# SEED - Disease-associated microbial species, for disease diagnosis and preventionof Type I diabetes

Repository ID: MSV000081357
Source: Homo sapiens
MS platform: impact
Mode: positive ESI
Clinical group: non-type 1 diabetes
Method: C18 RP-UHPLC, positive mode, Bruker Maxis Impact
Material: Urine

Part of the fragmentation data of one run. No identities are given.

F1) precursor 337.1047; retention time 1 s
m/z (Th);Rel. Int.
158.9282;24
176.9395;19
186.9231;14
194.9481;14
198.9963;16
214.9186;19
217.0067;12
222.9432;16
232.9284;45
250.9385;57
258.9627;100
259.9619;13
276.9715;19
337.1044;42

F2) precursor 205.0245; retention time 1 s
m/z (Th);Rel. Int.
84.9605;100
98.9871;46
102.9704;12
116.9984;32
117.0681;4
120.9814;4
135.0071;18
144.9917;21
153.0195;9
156.9735;7
163.0022;25
174.9859;14
181.0131;11
184.9699;9

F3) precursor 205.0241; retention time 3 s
m/z (Th);Rel. Int.
84.9603;100
98.9867;40
102.9703;17
107.0481;6
116.9968;30
135.0064;14
138.9624;6
144.9909;29
153.0172;7
156.9740;8
163.0021;34
174.9839;21
181.0115;8
184.9711;7

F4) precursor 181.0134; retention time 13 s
m/z (Th);Rel. Int.
113.9637;14
119.0305;9
127.9701;8
131.9740;10
136.9759;19
145.9811;31
146.9802;8
154.9855;36
155.9841;10
163.0423;9
163.9911;100
164.9918;47
172.9970;18
174.9839;18

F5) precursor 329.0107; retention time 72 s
m/z (Th);Rel. Int.
105.0343;33
106.0518;5
116.9968;5
134.0592;7
144.9928;5
149.0590;100
151.0564;5
196.0320;5
206.0179;7
245.0305;5
247.0498;6
252.9088;5
258.9413;6
286.9323;19

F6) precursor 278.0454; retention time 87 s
m/z (Th);Rel. Int.
105.0352;12
162.0224;14
174.0223;30
180.0317;11
181.0159;10
192.0334;68
193.0375;12
210.0438;100
211.0464;10
228.0531;68
234.9519;50
236.0236;23
245.0304;14
254.0321;31

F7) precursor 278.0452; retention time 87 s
m/z (Th);Rel. Int.
105.0330;9
162.0235;11
174.0217;29
180.0331;20
183.0319;6
192.0322;70
193.0332;8
210.0438;100
211.0486;7
228.0540;62
234.9496;32
236.0237;11
252.9628;11
254.0330;19

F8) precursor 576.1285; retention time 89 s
m/z (Th);Rel. Int.
192.0329;18
210.0432;28
218.0119;19
228.0542;24
236.0219;46
254.0336;97
255.0373;10
272.0440;32
327.1015;20
345.1125;20
371.0921;13
397.0715;46
415.0814;100
416.0847;17

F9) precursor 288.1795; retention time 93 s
m/z (Th);Rel. Int.
84.0424;7
85.0653;17
95.0496;10
105.0337;100
130.0486;14
174.0228;15
180.0349;10
180.0617;14
192.0330;41
210.0435;84
224.0488;8
228.0540;45
236.0206;7
254.0315;15

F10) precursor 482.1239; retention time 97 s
m/z (Th);Rel. Int.
116.0020;7
206.0490;6
218.0467;6
236.0598;6
259.0745;59
260.0615;13
260.0747;12
276.0165;11
277.0856;100
278.0821;13
295.0963;9
303.0643;10
312.0714;17
419.0531;6

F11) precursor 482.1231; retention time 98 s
m/z (Th);Rel. Int.
206.0472;10
210.0421;9
218.0489;6
236.0597;13
259.0755;63
260.0640;10
276.0147;8
277.0851;100
278.0896;20
281.0724;6
295.0993;9
303.0659;13
312.0696;14
482.1261;5

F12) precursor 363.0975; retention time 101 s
m/z (Th);Rel. Int.
97.9926;23
105.0326;15
116.0014;15
142.0160;11
160.0282;17
206.0478;19
210.0439;11
218.0493;17
224.0583;9
236.0593;27
259.0753;49
260.0654;11
277.0853;100
278.0820;14

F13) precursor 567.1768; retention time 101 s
m/z (Th);Rel. Int.
259.0748;44
260.0756;9
277.0857;100
278.0892;17
287.1000;5
295.0940;6
303.0657;10
312.0714;7
321.0750;5
344.1283;14
479.1972;10
504.1083;7
523.1845;7
567.1790;11

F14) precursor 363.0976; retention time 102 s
m/z (Th);Rel. Int.
97.9918;14
105.0331;24
116.0018;27
134.0122;13
142.0172;22
160.0288;11
206.0503;21
210.0428;18
218.0484;25
236.0595;40
259.0753;61
260.0609;23
277.0862;100
278.0720;17

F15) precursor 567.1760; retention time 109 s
m/z (Th);Rel. Int.
259.0750;43
260.0711;6
277.0859;100
278.0886;14
287.0991;3
295.0958;7
303.0667;14
312.0696;12
321.0753;5
344.1282;11
435.1210;5
479.1977;6
523.1841;4
567.1755;12

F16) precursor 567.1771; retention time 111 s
m/z (Th);Rel. Int.
259.0753;45
260.0766;7
277.0858;100
278.0887;16
295.0949;6
303.0672;14
312.0708;17
321.0762;5
344.1294;15
345.1264;4
435.1244;4
479.1965;9
523.1879;6
567.1739;15

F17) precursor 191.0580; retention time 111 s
m/z (Th);Rel. Int.
87.0162;5
91.0546;100
97.9914;7
124.0073;26
138.0386;5
140.0028;10
142.0170;46
147.0426;5
158.0153;8
160.0277;38
162.0554;5
176.0248;5
178.0393;11
185.0237;5

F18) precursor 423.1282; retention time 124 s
m/z (Th);Rel. Int.
97.9911;10
134.0128;6
153.0308;6
206.0491;9
221.0685;6
232.9847;21
236.0571;7
259.0749;45
260.0607;12
277.0868;100
278.0905;15
321.0844;9
363.0826;8
365.1323;6

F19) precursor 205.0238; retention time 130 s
m/z (Th);Rel. Int.
84.9603;100
91.0531;7
98.9867;42
102.9705;9
116.9982;23
135.0064;20
142.0193;7
144.9918;37
153.0186;13
156.9734;10
163.0020;13
174.9858;23
181.0122;8
184.9687;10

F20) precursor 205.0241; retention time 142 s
m/z (Th);Rel. Int.
84.9605;100
98.9867;60
102.9715;20
105.0333;5
116.9965;37
130.0672;5
135.0072;19
144.9929;29
153.0021;7
156.9748;9
163.0027;28
174.9841;11
181.0117;8
184.9681;8

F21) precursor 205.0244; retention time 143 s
m/z (Th);Rel. Int.
84.9606;100
98.9877;51
102.9704;23
116.9969;27
117.0689;8
120.9823;9
135.0088;22
144.9917;19
153.0211;9
156.9748;8
163.0020;27
174.9852;17
181.0165;11
184.9693;10

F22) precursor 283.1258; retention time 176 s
m/z (Th);Rel. Int.
84.0458;16
109.0643;100
110.0685;6
117.0578;23
130.0507;31
131.0724;5
137.0591;14
143.0718;17
154.0849;8
158.0829;7
169.0519;8
187.0592;6
223.9689;25
225.9690;18

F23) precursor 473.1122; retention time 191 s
m/z (Th);Rel. Int.
108.0430;6
195.0757;9
237.0445;25
254.1025;9
255.0549;49
273.0632;100
274.0694;18
275.0876;7
295.1521;6
295.1902;6
297.0703;12
311.0761;6
315.0847;18
353.0919;8

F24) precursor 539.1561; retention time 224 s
m/z (Th);Rel. Int.
303.0909;14
304.0932;2
321.1017;47
322.1011;10
339.1118;72
340.1150;13
363.1105;10
391.1071;4
419.1043;4
479.1222;100
480.1260;26
481.1298;5
497.1332;41
498.1333;10

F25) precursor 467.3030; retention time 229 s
m/z (Th);Rel. Int.
89.0611;8
133.0864;21
147.1166;11
153.1280;12
177.1119;8
189.1640;7
221.1556;22
235.1689;10
237.1852;10
290.1739;24
293.1725;100
294.1765;12
333.0638;7
344.1757;13

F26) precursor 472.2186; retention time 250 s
m/z (Th);Rel. Int.
127.0880;7
165.0914;100
166.0956;18
234.1811;7
271.1236;9
289.1300;13
293.1754;7
295.1928;7
297.1318;6
313.1332;11
315.1500;7
348.1104;18
349.1167;10
428.0710;7

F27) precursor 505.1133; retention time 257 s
m/z (Th);Rel. Int.
187.0007;51
205.0130;100
223.0237;29
233.0071;52
251.0183;31
287.0607;26
323.0802;74
327.1936;29
329.0687;20
329.1367;40
347.0783;24
357.0663;42
365.0948;34
503.2274;23

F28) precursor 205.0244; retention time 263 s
m/z (Th);Rel. Int.
81.9611;6
84.9602;100
91.0561;5
98.9869;49
102.9712;18
116.9983;36
120.9802;10
135.0081;25
144.9914;28
153.0178;12
163.0021;28
174.9839;5
181.0129;16

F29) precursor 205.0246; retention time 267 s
m/z (Th);Rel. Int.
81.9640;4
84.9600;100
98.9866;40
102.9706;22
116.9967;22
120.9825;6
135.0070;20
144.9926;24
153.0193;7
163.0018;15
181.0107;4

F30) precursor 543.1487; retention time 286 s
m/z (Th);Rel. Int.
263.0970;10
281.1044;52
282.1113;6
299.1157;100
300.1189;11
307.0860;7
323.1247;9
325.0970;11
341.1349;12
343.1068;40
344.1111;8
367.1088;12
385.1250;14
414.2980;14

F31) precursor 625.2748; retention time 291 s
m/z (Th);Rel. Int.
209.0083;5
233.0077;9
251.0174;5
339.2687;9
381.3140;7
414.2993;36
415.3024;9
463.1981;6
540.0093;13
541.2313;6
583.2555;28
584.2557;7
622.0286;100
623.0326;27

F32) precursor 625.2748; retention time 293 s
m/z (Th);Rel. Int.
209.0068;5
233.0068;8
251.0178;6
381.3163;5
463.1994;7
523.2238;5
540.0068;11
541.2307;6
558.0159;6
565.2470;5
583.2516;25
584.2562;8
622.0267;100
623.0339;22

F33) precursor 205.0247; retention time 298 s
m/z (Th);Rel. Int.
84.9604;100
98.9875;58
102.9724;30
116.9976;37
120.9800;4
135.0062;26
144.9913;26
153.0185;11
163.0037;21
181.0110;7
184.9706;5

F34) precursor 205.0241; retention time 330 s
m/z (Th);Rel. Int.
84.9606;100
98.9871;55
102.9705;21
116.9964;29
117.0691;4
120.9803;7
135.0084;15
144.9908;23
153.0177;5
163.0034;20
181.0110;8

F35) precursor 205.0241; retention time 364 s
m/z (Th);Rel. Int.
84.9601;100
98.9869;64
102.9705;21
116.9973;34
135.0074;18
144.9937;23
163.0018;20
181.0129;16

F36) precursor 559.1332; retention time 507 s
m/z (Th);Rel. Int.
240.9191;4
308.9041;5
330.8870;6
559.1315;100

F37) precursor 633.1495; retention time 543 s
m/z (Th);Rel. Int.
90.9770;2
158.9656;5
226.9509;15
337.1049;100
338.1089;18
339.1070;2
390.8549;3
633.1525;40

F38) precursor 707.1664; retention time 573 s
m/z (Th);Rel. Int.
226.9524;22
365.1385;11
390.8531;7
498.8334;5
644.0076;5
707.1689;100

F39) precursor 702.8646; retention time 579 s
m/z (Th);Rel. Int.
90.9763;7
158.9632;17
226.9515;100
294.9444;5
362.9299;15
365.1343;5
430.9134;11

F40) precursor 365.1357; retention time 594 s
m/z (Th);Rel. Int.
90.9777;100
158.9634;69
163.0323;5
184.8892;7
226.9478;18
365.1366;39

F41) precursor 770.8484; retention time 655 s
m/z (Th);Rel. Int.
90.9766;5
158.9633;26
216.9222;2
226.9509;100
227.9535;2
265.9598;5
294.9375;8
362.9269;20
430.9135;12

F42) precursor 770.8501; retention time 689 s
m/z (Th);Rel. Int.
90.9765;8
158.9637;17
226.9506;100
227.9546;6
265.9635;3
294.9385;7
362.9254;26
430.9113;14
431.9223;3
498.9053;3

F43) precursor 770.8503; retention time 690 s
m/z (Th);Rel. Int.
90.9765;7
158.9639;19
226.9503;100
227.9529;2
294.9364;8
362.9247;24
430.9108;18

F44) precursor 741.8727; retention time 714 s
m/z (Th);Rel. Int.
90.9774;6
129.9872;10
158.9633;22
197.9746;14
200.9511;6
216.9230;5
226.9511;90
227.9552;8
265.9608;100
267.0941;6
294.9389;6
333.9480;7
362.9287;16
401.9343;13

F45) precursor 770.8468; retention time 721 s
m/z (Th);Rel. Int.
90.9769;6
158.9632;19
226.9507;100
227.9554;5
294.9378;6
362.9253;22
430.9104;18

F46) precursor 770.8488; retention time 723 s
m/z (Th);Rel. Int.
90.9761;5
158.9628;16
226.9503;100
227.9566;5
294.9394;9
362.9266;23
363.9261;3
430.9116;15

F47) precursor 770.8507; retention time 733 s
m/z (Th);Rel. Int.
90.9772;6
158.9645;18
226.9504;100
227.9527;5
288.9258;2
294.9381;7
362.9261;26
430.9127;16

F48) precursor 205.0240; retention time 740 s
m/z (Th);Rel. Int.
81.9597;2
84.9599;100
86.9580;3
98.9867;55
101.9858;3
102.9709;17
116.9765;3
116.9978;34
120.9800;11
135.0074;23
144.9921;33
153.0180;14
163.0025;32
181.0149;12

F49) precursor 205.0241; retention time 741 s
m/z (Th);Rel. Int.
84.9605;100
98.9868;49
102.9706;17
116.9961;28
117.9804;2
120.9794;8
132.9691;2
135.0079;20
138.9875;2
144.9920;21
153.0186;7
163.0033;23
174.9846;3
181.0126;11

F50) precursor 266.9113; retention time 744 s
m/z (Th);Rel. Int.
84.9608;79
98.9871;66
102.9695;14
116.9980;16
135.0074;20
144.9925;88
153.0201;10
163.0018;100
174.8996;9
176.9393;9
181.0117;34
205.0236;7
214.9156;14
224.9311;8
